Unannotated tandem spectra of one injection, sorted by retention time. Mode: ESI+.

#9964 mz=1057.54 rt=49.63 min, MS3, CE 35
409.3930  5, 453.0767  12, 455.3975  12, 472.3295  8, 475.3352  6, 486.2789  6, 538.1627  5, 565.5533  7, 566.4462  9, 583.3921  100, 809.5703  41, 880.4589  10, 890.4968  9, 891.4170  6, 908.5338  89, 960.4392  7, 1039.4773  11, 1040.6370  10

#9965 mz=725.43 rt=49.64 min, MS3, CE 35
496.4011  3, 624.3777  7, 690.3808  3, 707.5237  100, 708.4022  8

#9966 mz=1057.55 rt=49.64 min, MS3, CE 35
342.1865  8, 425.2918  7, 453.1947  13, 455.3498  15, 472.4321  4, 486.2867  12, 566.2811  5, 583.4218  100, 682.3339  8, 714.3795  6, 791.5493  5, 809.6366  26, 880.6581  18, 890.4470  9, 891.4894  6, 908.5515  97, 1039.6624  6, 1040.5387  10

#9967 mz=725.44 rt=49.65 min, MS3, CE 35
397.2716  3, 478.2883  5, 496.2639  10, 606.2690  4, 624.3885  4, 681.4025  4, 689.4685  3, 707.4325  100, 708.4393  6

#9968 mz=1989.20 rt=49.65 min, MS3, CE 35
1839.7092  7, 1857.7778  11, 1883.5601  17, 1894.4048  5, 1898.5415  73, 1928.1506  6, 1931.7285  11, 1947.0530  7, 1948.5613  100, 1952.8770  65, 1954.1211  29, 1962.5176  6, 1965.1016  64, 1975.2603  7, 1977.6785  7, 1978.4646  10, 1980.8762  11, 1983.7888  65

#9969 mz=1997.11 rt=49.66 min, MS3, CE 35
1704.6038  12, 1899.7593  23, 1905.9534  15, 1906.7595  54, 1917.7495  91, 1923.9836  39, 1932.9880  27, 1951.7830  21, 1956.8738  16, 1957.7297  15, 1967.1375  50, 1969.3638  14, 1970.8438  31, 1984.2458  55, 1989.3826  18, 1991.7715  61, 1993.7356  52, 1994.4233  100

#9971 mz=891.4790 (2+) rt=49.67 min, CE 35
626.4301  4, 707.5164  36, 725.4193  57, 816.9919  8, 1057.5704  100, 1156.5481  9, 1307.7002  5

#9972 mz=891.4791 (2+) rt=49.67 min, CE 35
404.1192  16, 462.2421  6, 521.1329  12, 566.3456  4, 583.4415  6, 584.5665  4, 626.7679  7, 725.1064  7, 778.4995  9, 792.4623  5, 816.8062  12, 1057.6875  33, 1132.0500  6, 1217.7351  4, 1599.1761  7, 1644.8302  6, 1662.4264  10, 1769.0358  100

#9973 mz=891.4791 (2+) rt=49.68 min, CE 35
707.4547  38, 708.4647  11, 725.4197  58, 726.4771  12, 817.0779  10, 1057.5811  100, 1058.5417  36, 1156.5775  5, 1157.5483  4, 1307.7129  4

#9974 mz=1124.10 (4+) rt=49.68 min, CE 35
1086.4707  18, 1820.8762  6, 1909.0031  10, 1920.4198  13, 1927.2875  46, 1932.0583  15, 1940.8743  14, 1949.0341  10, 1955.1591  23, 1961.9979  29, 1966.9490  32, 1968.8737  14, 1973.3409  8, 1981.5076  9, 1982.2561  24, 1992.1678  7, 1996.4147  6, 1999.6742  100

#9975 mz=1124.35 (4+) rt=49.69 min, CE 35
1810.2457  25, 1832.8529  16, 1869.2728  29, 1899.4689  10, 1905.0233  38, 1941.3668  100, 1944.8884  15, 1947.1115  13, 1951.3683  10, 1958.1698  35, 1958.8088  28, 1966.6500  10, 1967.3759  32, 1985.7532  20, 1986.5378  45, 1988.3395  27, 1996.5374  17, 1998.5233  26

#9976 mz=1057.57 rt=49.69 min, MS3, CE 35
425.1385  10, 453.1213  15, 455.3348  14, 472.2900  11, 475.2292  9, 565.4119  6, 566.2540  9, 583.3638  100, 585.4810  6, 714.5419  8, 809.5250  23, 880.5378  15, 890.4756  8, 908.5088  88, 909.2059  6, 960.4270  8, 1039.2393  5, 1040.4192  10

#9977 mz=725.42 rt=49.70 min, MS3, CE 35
395.3146  4, 478.3155  5, 496.3069  5, 606.3275  3, 624.3793  7, 681.4252  4, 689.4850  4, 690.5541  5, 707.4254  100, 708.5211  9

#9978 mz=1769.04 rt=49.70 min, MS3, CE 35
562.3488  88, 880.7664  53, 1260.5117  53, 1314.8339  85, 1648.9225  100, 1699.5981  45, 1729.6105  32

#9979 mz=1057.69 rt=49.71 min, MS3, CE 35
313.8508  100, 453.5475  31, 565.1909  94, 583.4674  74, 1040.7228  31, 1051.7285  59

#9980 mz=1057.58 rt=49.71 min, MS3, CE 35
425.2198  5, 453.2704  10, 455.3976  11, 472.4196  5, 475.4523  12, 555.4060  7, 566.4590  9, 583.3663  100, 603.4282  6, 809.5380  33, 811.4084  4, 880.5715  12, 890.6465  6, 891.5874  10, 908.5806  78, 960.4805  6, 1039.4066  7, 1040.5314  9

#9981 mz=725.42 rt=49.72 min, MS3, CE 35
496.3126  9, 606.3546  3, 624.4492  11, 689.5178  4, 707.4487  100, 708.4119  6

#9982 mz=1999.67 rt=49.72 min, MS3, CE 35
1832.9026  6, 1851.7214  5, 1883.5383  24, 1894.0945  34, 1906.9788  5, 1930.9124  4, 1940.6487  34, 1943.9492  52, 1960.9543  4, 1963.2043  45, 1967.5652  24, 1970.0500  7, 1973.1545  4, 1977.0168  100, 1986.8418  5, 1990.5266  5, 1992.6621  5, 1997.4028  22

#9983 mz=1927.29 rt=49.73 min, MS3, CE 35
1731.8765  72, 1759.3279  15, 1788.2019  11, 1802.3447  22, 1808.5146  15, 1826.5889  13, 1851.5066  19, 1854.9360  16, 1873.8667  48, 1883.1897  19, 1893.6335  65, 1894.5718  32, 1904.3984  100, 1907.4199  10, 1914.5457  14, 1918.1240  17, 1919.3752  12, 1924.0950  25

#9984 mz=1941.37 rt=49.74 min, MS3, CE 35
1710.2839  13, 1744.8113  28, 1806.1975  11, 1829.3547  30, 1845.6599  58, 1879.2998  8, 1898.7717  8, 1900.2749  100, 1901.0642  9, 1908.0598  11, 1911.1360  12, 1924.3848  29, 1925.1526  17, 1926.2505  10, 1927.4192  8, 1931.5432  14, 1936.3928  8, 1939.7158  10

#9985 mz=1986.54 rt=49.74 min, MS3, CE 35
1815.8137  24, 1840.8621  43, 1872.7058  85, 1880.5630  100, 1912.1226  52, 1917.6125  30, 1918.2993  99, 1922.1682  59, 1930.3125  52, 1937.0559  54, 1961.4622  31, 1965.4055  35, 1968.0164  26, 1970.8943  43, 1975.6597  34, 1978.7107  34, 1982.6487  28, 1984.9414  54

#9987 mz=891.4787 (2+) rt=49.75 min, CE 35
357.3026  21, 566.5755  25, 584.3089  15, 587.5139  12, 607.7092  32, 725.3263  42, 727.6102  34, 777.3693  9, 826.3859  10, 847.3832  13, 863.7836  17, 873.3597  100, 875.2261  17, 1057.7283  33, 1690.9371  10, 1700.9957  13, 1715.8573  23, 1762.2780  37

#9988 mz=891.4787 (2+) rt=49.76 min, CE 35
626.4631  4, 707.4668  33, 725.4186  53, 816.9125  8, 1057.5618  100, 1156.5229  7, 1307.8306  4

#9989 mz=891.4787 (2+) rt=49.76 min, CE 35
626.3934  4, 707.4573  37, 708.5410  12, 725.4109  63, 726.4959  11, 816.8484  6, 817.5416  4, 1057.5864  100, 1058.5609  35, 1156.5677  9, 1307.6720  4

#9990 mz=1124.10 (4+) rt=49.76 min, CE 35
1145.5936  20, 1875.2906  18, 1882.8458  32, 1900.9572  33, 1903.1863  43, 1923.2893  17, 1931.3064  11, 1942.7882  11, 1956.4651  15, 1959.2191  32, 1975.1116  100, 1977.9631  15, 1980.2545  13, 1981.2462  15, 1985.8162  29, 1991.1525  35, 1991.9934  15, 1996.5648  15

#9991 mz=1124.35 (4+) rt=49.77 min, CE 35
1880.6207  14, 1896.1381  49, 1905.0797  12, 1913.7301  37, 1925.0624  40, 1929.8938  16, 1937.7089  94, 1938.5729  98, 1944.3376  28, 1958.3065  12, 1960.3909  100, 1961.9149  74, 1977.9498  13, 1979.7683  12, 1989.7621  15, 1991.2175  81, 1995.2917  31, 1996.7872  33

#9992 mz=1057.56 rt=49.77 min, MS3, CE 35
425.2112  9, 453.2051  17, 455.4140  12, 472.2980  8, 475.2725  9, 538.4468  6, 565.4023  8, 566.4133  16, 583.4891  92, 714.3799  6, 763.6304  7, 809.4419  35, 880.6050  17, 891.4596  7, 908.6125  100, 960.5463  10, 1039.4562  7, 1040.6222  9

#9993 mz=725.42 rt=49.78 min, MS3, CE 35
496.3309  11, 579.3940  4, 606.4229  4, 624.4639  9, 689.4609  4, 690.4511  3, 707.4401  100, 708.4826  9

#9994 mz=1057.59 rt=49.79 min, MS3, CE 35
342.2321  6, 425.0489  10, 453.2526  8, 455.3834  17, 475.3712  10, 555.4585  8, 565.5145  6, 566.4500  12, 583.3947  94, 585.5023  7, 714.5817  6, 809.4941  34, 880.5566  19, 890.4182  9, 891.4036  6, 908.5480  100, 1039.7515  9, 1040.5699  8

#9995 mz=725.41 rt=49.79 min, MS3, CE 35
397.3450  5, 496.3589  6, 579.3907  4, 606.3777  4, 607.5775  3, 624.3536  6, 681.5314  4, 689.4433  4, 707.4388  100, 708.5707  7

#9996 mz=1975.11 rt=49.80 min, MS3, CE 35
1817.8828  5, 1860.3691  7, 1892.9949  5, 1909.0232  35, 1921.3391  49, 1929.8767  27, 1932.2036  5, 1939.2485  42, 1944.4446  8, 1947.2188  18, 1951.1770  18, 1958.3938  10, 1959.3425  4, 1966.0564  5, 1968.3171  27, 1970.5017  12, 1971.1790  100, 1972.2410  47

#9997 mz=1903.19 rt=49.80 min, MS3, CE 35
546.1434  12, 630.6139  5, 1586.1696  9, 1763.7614  6, 1802.6892  6, 1812.4347  11, 1822.4283  5, 1834.1338  100, 1838.9579  12, 1857.9913  28, 1859.2629  54, 1863.5256  48, 1872.7084  9, 1875.0513  7, 1883.4493  49, 1886.5465  43, 1897.5255  6, 1899.3000  18

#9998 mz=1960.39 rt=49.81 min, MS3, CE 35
1768.0195  11, 1834.9395  54, 1882.6355  11, 1893.2869  20, 1896.5300  13, 1902.6667  33, 1906.2805  27, 1907.9438  24, 1910.6929  71, 1916.9905  23, 1930.6316  100, 1932.1575  11, 1932.7771  23, 1938.5444  11, 1943.5928  18, 1944.7578  57, 1946.0505  25, 1950.0557  20

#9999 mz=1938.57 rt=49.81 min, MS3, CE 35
1150.9755  23, 1799.6570  40, 1819.7751  24, 1854.8513  100, 1857.7776  14, 1890.0886  17, 1902.5208  24, 1909.3289  25, 1911.3015  28, 1912.6155  34, 1914.9702  28, 1920.5940  35, 1922.6882  15, 1923.3425  36, 1924.5469  19, 1929.9097  13, 1934.8479  89, 1935.9734  20

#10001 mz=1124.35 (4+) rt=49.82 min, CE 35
1861.2179  5, 1889.2552  15, 1933.5341  13, 1937.0432  7, 1941.6210  100, 1945.2010  9, 1967.7013  6, 1968.4519  23, 1969.9564  10, 1973.6461  9, 1977.0516  7, 1977.9088  8, 1981.3025  12, 1982.7521  26, 1984.6516  6, 1985.4835  5, 1987.2449  7, 1999.7439  5

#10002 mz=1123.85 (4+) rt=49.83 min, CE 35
1872.2122  4, 1913.0204  7, 1923.0701  12, 1931.5115  4, 1933.1935  5, 1943.7483  33, 1949.2102  9, 1954.6964  5, 1957.1910  4, 1958.5916  3, 1973.6687  18, 1982.4005  4, 1984.0681  22, 1988.1730  4, 1990.1057  4, 1991.9984  6, 1993.1869  6, 1993.9742  100

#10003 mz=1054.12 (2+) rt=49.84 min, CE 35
843.3667  12, 898.5780  21, 939.2938  82, 941.0208  13, 956.5254  26, 995.8286  100, 1013.5131  15, 1094.7917  19, 1151.7629  50, 1152.8984  14, 1209.6780  15, 1264.8505  17, 1365.8177  17, 1460.9742  39, 1462.0244  21, 1666.9607  22, 1667.9921  15, 1986.7992  21

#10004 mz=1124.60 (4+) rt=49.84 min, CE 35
1845.0188  51, 1881.7614  13, 1901.2797  11, 1903.2214  8, 1909.9794  26, 1929.5442  8, 1945.0980  15, 1946.5999  14, 1948.5048  82, 1949.9213  83, 1954.3888  12, 1955.8807  24, 1961.0051  8, 1975.8671  11, 1977.8112  42, 1981.6687  34, 1989.0940  100, 1999.9143  16

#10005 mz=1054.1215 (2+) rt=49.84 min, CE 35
843.5050  15, 898.6447  20, 939.0551  79, 941.0259  18, 956.5328  39, 995.5814  100, 1013.4574  21, 1094.7190  27, 1151.7634  74, 1209.5992  20, 1264.8354  22, 1365.8080  24, 1460.9653  72, 1590.1002  13, 1667.0153  50, 1935.2799  11, 1985.1217  11, 1993.8507  10

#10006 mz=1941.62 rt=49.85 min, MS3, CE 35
1791.9109  11, 1810.7302  20, 1822.0195  14, 1845.4753  4, 1850.3545  22, 1870.9763  10, 1872.2747  5, 1886.1157  10, 1889.8162  100, 1897.6228  34, 1899.7546  6, 1914.0547  7, 1920.8679  4, 1933.1670  14, 1933.8757  13, 1937.0322  6, 1939.2241  9, 1939.9028  4

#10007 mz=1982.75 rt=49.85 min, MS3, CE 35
1749.7422  14, 1868.4194  16, 1876.7634  10, 1889.2937  16, 1891.9170  35, 1898.2688  21, 1910.3342  12, 1911.6326  6, 1927.2720  7, 1935.9951  7, 1937.3665  6, 1954.8672  12, 1964.5569  8, 1966.7244  9, 1972.0386  93, 1975.0730  7, 1979.0820  100, 1980.1187  23

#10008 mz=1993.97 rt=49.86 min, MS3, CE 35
1947.8879  4, 1956.4050  8, 1982.5862  3, 1990.8882  100

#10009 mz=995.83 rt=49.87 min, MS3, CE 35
600.4169  31, 728.3616  34, 754.4343  31, 785.4485  47, 833.5468  40, 848.5107  31, 850.1864  57, 875.7461  31, 876.9937  33, 897.6975  67, 905.5988  53, 921.5850  40, 922.5416  43, 939.3589  100, 967.4207  35, 973.4038  38, 977.7029  41, 981.8247  80

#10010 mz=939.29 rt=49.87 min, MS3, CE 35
551.9503  13, 728.2288  17, 729.0430  38, 777.1797  20, 784.2059  28, 788.6612  16, 816.7978  19, 817.5056  14, 825.9948  13, 857.7032  25, 865.8239  12, 867.2728  18, 873.8285  14, 874.7123  100, 884.4900  17, 917.4443  27, 921.5963  38, 925.1590  79

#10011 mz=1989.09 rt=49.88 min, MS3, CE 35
1886.9602  20, 1903.3430  9, 1920.2424  77, 1922.0798  30, 1924.3054  9, 1941.6821  44, 1946.0662  18, 1954.7976  21, 1961.9844  18, 1963.9094  10, 1969.5950  49, 1972.3816  21, 1976.4636  19, 1977.6912  19, 1978.3350  100, 1980.8992  36, 1982.3813  96, 1986.7410  14

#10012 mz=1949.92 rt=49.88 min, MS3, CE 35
1815.8889  27, 1862.3049  43, 1867.8940  100, 1878.2712  26, 1882.3381  24, 1888.1492  24, 1893.9199  20, 1896.9607  29, 1905.2444  36, 1906.9392  38, 1918.9731  21, 1929.5403  44, 1938.3484  61, 1939.7146  68, 1940.6685  38, 1942.8704  67, 1945.7703  22, 1946.7222  32

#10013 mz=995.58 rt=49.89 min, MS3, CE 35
437.2132  39, 550.4854  54, 713.9017  36, 728.9091  38, 834.2646  44, 841.1626  53, 843.6279  43, 851.8033  71, 867.1250  56, 873.7019  43, 883.6401  42, 890.7333  42, 897.6075  100, 924.8192  39, 929.9880  56, 930.9939  58, 970.6224  57, 981.6536  35

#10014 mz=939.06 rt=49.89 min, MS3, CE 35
421.1270  15, 430.7020  18, 672.6234  40, 711.3195  21, 719.6357  53, 724.6995  19, 770.8579  20, 788.6872  48, 810.6419  22, 827.0591  16, 841.0251  78, 853.2802  19, 875.1600  18, 882.6321  100, 901.9314  15, 916.8260  27, 921.0484  53, 925.0295  85

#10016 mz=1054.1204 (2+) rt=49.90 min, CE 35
898.6801  17, 939.2363  100, 941.3323  16, 956.5947  31, 995.8132  99, 1013.4988  15, 1094.7668  18, 1151.7837  51, 1152.8689  17, 1264.8291  17, 1365.7170  18, 1460.9719  38, 1461.9573  22, 1666.8855  28, 1667.8407  15, 1918.9384  24, 1920.3851  20, 1978.8361  17

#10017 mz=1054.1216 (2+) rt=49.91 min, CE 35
898.6355  25, 939.0518  90, 940.9910  15, 956.4944  35, 995.5485  100, 1013.5918  22, 1094.8313  30, 1151.8740  66, 1209.7344  21, 1264.7692  26, 1365.8646  23, 1460.9276  72, 1666.9122  45, 1933.6648  16, 1985.2531  42, 1993.5120  26, 1995.3168  51, 1999.4304  51

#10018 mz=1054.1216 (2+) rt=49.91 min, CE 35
898.6572  21, 939.0435  44, 939.7417  68, 941.2236  24, 956.5574  36, 957.5435  22, 995.9503  100, 996.6575  27, 1151.7372  47, 1152.7852  32, 1365.7998  19, 1461.0088  31, 1461.9875  43, 1667.9573  22, 1932.0911  24, 1947.8033  22, 1953.8558  37, 1957.3334  77

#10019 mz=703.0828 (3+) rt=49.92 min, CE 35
588.9446  4, 626.4318  16, 664.1967  100, 683.5077  4, 834.1476  23, 939.2167  98, 995.7066  59, 1963.5139  3, 1986.6075  5, 1993.5682  3

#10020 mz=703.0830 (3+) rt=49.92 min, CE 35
588.7751  5, 626.3426  5, 654.8361  5, 664.0272  100, 665.3941  5, 666.3754  3, 683.4893  3, 833.9716  21, 939.0972  99, 995.5945  50, 1827.0297  5, 1928.3549  8, 1938.5183  5, 1977.5110  9, 1988.9288  4, 1994.1776  8, 1998.3781  5

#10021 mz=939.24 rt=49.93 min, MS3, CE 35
387.3173  32, 615.8793  84, 632.5263  50, 672.4927  60, 682.3794  35, 725.3182  47, 788.9173  100, 803.4472  48, 819.5810  79, 826.7605  43, 832.8456  42, 843.6407  32, 874.5062  58, 875.3330  36, 882.3876  34, 883.4245  80, 916.5097  40, 924.9606  68

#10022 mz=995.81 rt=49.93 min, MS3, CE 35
523.5039  31, 657.2483  39, 672.9220  28, 711.7089  27, 729.1336  71, 785.5503  34, 793.7119  39, 848.8077  32, 897.6124  37, 905.9905  92, 922.0530  53, 922.7188  29, 930.8999  61, 938.9631  100, 939.5742  26, 971.0240  26, 973.4807  32, 981.7452  65

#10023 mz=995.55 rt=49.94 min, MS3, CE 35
630.7754  38, 711.4110  42, 728.9813  33, 785.5414  57, 824.4006  31, 840.9067  89, 843.6198  32, 845.3123  53, 848.7220  40, 889.4558  37, 897.5907  37, 914.0867  37, 925.1630  41, 930.4136  36, 931.4961  44, 939.0922  100, 970.4771  72, 981.6288  99

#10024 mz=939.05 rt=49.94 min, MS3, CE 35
473.6650  41, 615.8592  50, 729.2215  40, 760.5225  41, 769.5992  52, 776.0406  38, 801.1413  79, 841.1359  100, 848.2119  40, 857.6322  53, 862.2574  40, 864.8852  40, 865.8886  75, 868.3626  50, 873.8930  95, 882.7399  71, 901.3984  38, 925.1873  34

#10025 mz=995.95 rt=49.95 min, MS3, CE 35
410.5632  28, 559.9882  39, 727.7866  42, 729.8209  43, 792.8896  34, 841.0380  40, 841.6606  35, 844.6259  44, 845.6152  33, 889.6071  28, 905.1367  27, 922.5153  40, 931.9039  29, 939.6744  86, 967.6235  28, 976.9626  30, 978.6592  29, 982.1674  100

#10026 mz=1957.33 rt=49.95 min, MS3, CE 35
1531.2153  5, 1766.2319  5, 1863.0259  4, 1870.3994  5, 1895.1570  76, 1909.7102  8, 1910.8433  5, 1913.8254  10, 1916.1707  8, 1920.0317  11, 1922.8572  4, 1931.1228  100, 1939.8635  11, 1940.6768  10, 1944.1311  6, 1953.9280  7, 1955.4138  4, 1957.3132  5

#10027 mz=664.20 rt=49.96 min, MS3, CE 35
391.3179  5, 421.1321  5, 432.7781  3, 434.7529  5, 454.6586  8, 513.0883  6, 517.7478  11, 556.4634  18, 574.4378  16, 578.5498  4, 588.8489  69, 615.8795  4, 617.0449  36, 618.2939  13, 625.6676  22, 626.4599  100, 640.6835  8, 647.3533  4

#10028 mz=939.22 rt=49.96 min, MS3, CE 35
719.3821  25, 727.9078  22, 728.8587  26, 729.6680  20, 788.4737  35, 810.7090  25, 812.3033  30, 834.2155  32, 840.9368  33, 841.6000  19, 857.3997  27, 874.3005  38, 882.3782  46, 883.5152  19, 916.4247  22, 922.1362  19, 925.0838  100, 930.2497  21

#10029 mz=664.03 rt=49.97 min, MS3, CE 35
422.3760  4, 432.7994  6, 478.9136  4, 489.4452  10, 507.2935  4, 588.6278  63, 589.5333  6, 602.3246  5, 626.2643  100, 627.4235  4

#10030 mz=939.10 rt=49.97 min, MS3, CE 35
523.5186  24, 672.6503  36, 719.9636  41, 728.4297  72, 788.6296  39, 793.5206  26, 810.7077  41, 834.1247  62, 840.9974  65, 848.5424  35, 853.9429  29, 864.7261  27, 874.5562  72, 882.5281  62, 916.3023  47, 921.5491  49, 925.0275  100, 930.2068  31

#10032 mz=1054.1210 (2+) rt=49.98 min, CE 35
898.6630  18, 939.3042  89, 956.5419  30, 995.8088  100, 1013.5051  17, 1094.7847  23, 1151.7910  43, 1152.8701  18, 1264.8467  19, 1365.8827  16, 1460.9574  46, 1462.0909  20, 1667.0272  25, 1915.0743  16, 1946.9479  15, 1969.0892  56, 1974.8695  30, 1991.4169  21

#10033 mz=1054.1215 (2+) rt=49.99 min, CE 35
647.2377  15, 843.5007  17, 898.6927  27, 939.0378  85, 941.0347  19, 956.5789  49, 986.8049  10, 995.5507  100, 1013.4771  27, 1094.6995  35, 1151.8646  66, 1209.7197  21, 1264.8228  27, 1365.7679  27, 1460.9623  71, 1666.9257  53, 1961.6863  17, 1989.4508  25

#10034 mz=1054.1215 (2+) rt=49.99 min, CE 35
898.7231  17, 939.0457  21, 939.6945  77, 941.7275  17, 956.4938  32, 995.9907  100, 996.6658  31, 1014.7366  15, 1094.7969  16, 1151.7424  38, 1152.7117  31, 1365.8210  16, 1461.0150  33, 1462.0068  43, 1667.8954  31, 1951.6312  29, 1966.7899  15, 1997.2362  16

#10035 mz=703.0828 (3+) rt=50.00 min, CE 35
441.3276  3, 588.8999  5, 626.4096  15, 654.8948  5, 664.1711  100, 665.3923  4, 683.4773  4, 834.1116  18, 939.1976  99, 995.7365  52, 1968.6874  5, 1983.6586  9, 1997.8596  7, 1999.4064  10

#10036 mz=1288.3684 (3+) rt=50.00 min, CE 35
1057.6577  13, 1403.7529  24, 1686.3268  10, 1869.7587  9, 1878.7015  17, 1897.8663  21, 1914.0955  24, 1918.2670  10, 1938.6461  14, 1946.2233  100, 1969.6935  13, 1978.0607  19, 1980.7839  10, 1981.5980  18, 1987.4949  26, 1988.6956  11, 1993.4095  17, 1996.7712  37

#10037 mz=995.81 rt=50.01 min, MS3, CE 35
411.3092  19, 625.4440  17, 633.9371  20, 727.9440  31, 728.8535  37, 784.5016  16, 794.3628  16, 841.6282  30, 849.2146  51, 850.3591  17, 888.4326  21, 897.8416  19, 916.7280  20, 921.8644  19, 931.1584  42, 939.2007  64, 971.6761  17, 981.6498  100

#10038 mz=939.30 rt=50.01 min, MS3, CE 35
600.2236  32, 663.2531  36, 710.9610  47, 720.9706  36, 728.7430  28, 756.5253  31, 776.5902  98, 788.5930  42, 810.5039  35, 817.2390  32, 834.2637  81, 841.1772  47, 856.4589  31, 857.2858  41, 874.7137  100, 882.5124  38, 921.8005  34, 925.2133  60

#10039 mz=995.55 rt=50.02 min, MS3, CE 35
674.2531  20, 711.2549  41, 727.9316  55, 728.9280  35, 784.4480  28, 785.6703  20, 834.1444  32, 848.6160  26, 867.1520  36, 868.9570  19, 890.6797  20, 897.5050  44, 921.6841  25, 922.3794  39, 924.7891  38, 931.2751  72, 939.1504  72, 981.5737  100

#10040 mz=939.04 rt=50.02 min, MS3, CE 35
615.5715  15, 619.2246  19, 631.1564  14, 668.2635  14, 688.4264  14, 719.5786  26, 728.8653  19, 792.4818  15, 803.6061  21, 810.7556  16, 812.4044  39, 839.2816  15, 841.1522  21, 857.5598  25, 874.8140  40, 882.6184  53, 921.5922  36, 925.1413  100

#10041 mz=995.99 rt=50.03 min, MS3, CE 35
503.4534  26, 672.3990  50, 769.1084  28, 785.8477  48, 793.7162  59, 834.1697  31, 841.3146  35, 849.7957  47, 858.6841  26, 867.5817  66, 882.8976  34, 897.9083  38, 914.6187  27, 922.8739  26, 930.8358  29, 931.7751  59, 939.1454  100, 981.8135  73

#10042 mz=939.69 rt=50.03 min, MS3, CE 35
600.2171  13, 729.0966  14, 793.1777  35, 795.1239  13, 804.3382  21, 808.9797  12, 810.9506  12, 841.2052  21, 854.3798  13, 857.4560  12, 862.2112  16, 874.6786  23, 880.0508  12, 882.9874  40, 917.0240  23, 921.6569  19, 925.3838  100, 930.5735  13

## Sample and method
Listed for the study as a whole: food metagenome, blank sample
Acquired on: LTQ-FT (Thermo Fisher Scientific)
Sample: organism: food metagenome; food: Cheeses (processed)
Project: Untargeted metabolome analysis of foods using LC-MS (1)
